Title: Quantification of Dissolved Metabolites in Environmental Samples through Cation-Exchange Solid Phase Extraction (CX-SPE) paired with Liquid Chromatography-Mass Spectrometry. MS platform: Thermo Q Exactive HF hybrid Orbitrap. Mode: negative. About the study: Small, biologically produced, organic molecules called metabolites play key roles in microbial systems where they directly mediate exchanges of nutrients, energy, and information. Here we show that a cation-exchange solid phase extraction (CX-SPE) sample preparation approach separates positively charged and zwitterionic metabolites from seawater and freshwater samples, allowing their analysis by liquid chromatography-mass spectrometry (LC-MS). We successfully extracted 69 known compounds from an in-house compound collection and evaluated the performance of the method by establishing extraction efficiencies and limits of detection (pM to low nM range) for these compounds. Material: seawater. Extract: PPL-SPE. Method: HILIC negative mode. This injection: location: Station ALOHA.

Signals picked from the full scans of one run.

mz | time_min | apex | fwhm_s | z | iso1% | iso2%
321.110 | 4.87 | 4.0e4 | 25 | - | - | -
210.071 | 4.90 | 4.8e4 | 41 | - | - | -
235.954 | 4.92 | 1.2e5 | 18 | - | - | -
221.155 | 4.92 | 5.5e4 | 14 | - | - | -
273.077 | 4.92 | 4.3e4 | 14 | - | - | -
238.085 | 4.92 | 3.9e4 | 8 | - | - | -
337.331 | 4.93 | 9.9e4 | 82 | - | - | -
351.146 | 4.93 | 3.9e4 | 76 | - | - | -
158.046 | 4.95 | 8.9e4 | 17 | - | - | -
108.039 | 4.95 | 8.8e4 | 42 | - | - | -
164.065 | 4.95 | 7.7e4 | 35 | - | - | -
146.054 | 4.95 | 5.6e4 | 32 | - | - | -
151.070 | 4.95 | 3.7e4 | 7 | - | - | -
138.055 | 4.96 | 4.7e4 | 34 | - | - | -
61.017 | 4.98 | 1.3e5 | 7 | - | - | -
175.098 | 4.98 | 3.7e4 | 28 | - | - | -
178.081 | 5.00 | 2.2e5 | 23 | - | - | -
215.093 | 5.01 | 1.2e5 | 22 | - | - | -
94.997 | 5.01 | 5.0e4 | 43 | - | - | -
255.088 | 5.01 | 3.9e4 | 24 | - | - | -
248.080 | 5.01 | 3.8e4 | 5 | - | - | -
134.894 | 5.01 | 3.6e4 | 28 | - | - | -
164.071 | 5.03 | 2.6e5 | 18 | - | - | -
94.963 | 5.04 | 4.2e4 | 9 | - | - | -
353.125 | 5.04 | 4.0e4 | 17 | - | - | -
61.003 | 5.06 | 6.4e4 | 20 | - | - | -
61.009 | 5.06 | 4.6e4 | 12 | - | - | -
251.105 | 5.06 | 4.1e4 | 20 | - | - | -
147.056 | 5.06 | 4.1e4 | 82 | - | - | -
135.097 | 5.07 | 1.8e5 | 24 | 1 | 17 | -
134.046 | 5.07 | 6.5e4 | 19 | - | - | -
164.035 | 5.07 | 5.3e4 | 33 | - | - | -
181.097 | 5.09 | 5.7e4 | 19 | - | - | -
147.030 | 5.09 | 4.9e4 | 9 | - | - | -
206.068 | 5.09 | 4.3e4 | 7 | - | - | -
390.176 | 5.11 | 7.3e4 | 24 | - | - | -
198.954 | 5.11 | 6.2e4 | 10 | - | - | -
88.003 | 5.11 | 3.9e4 | 26 | - | - | -
67.029 | 5.12 | 1.7e5 | 9 | - | - | -
104.024 | 5.12 | 8.1e4 | 7 | - | - | -
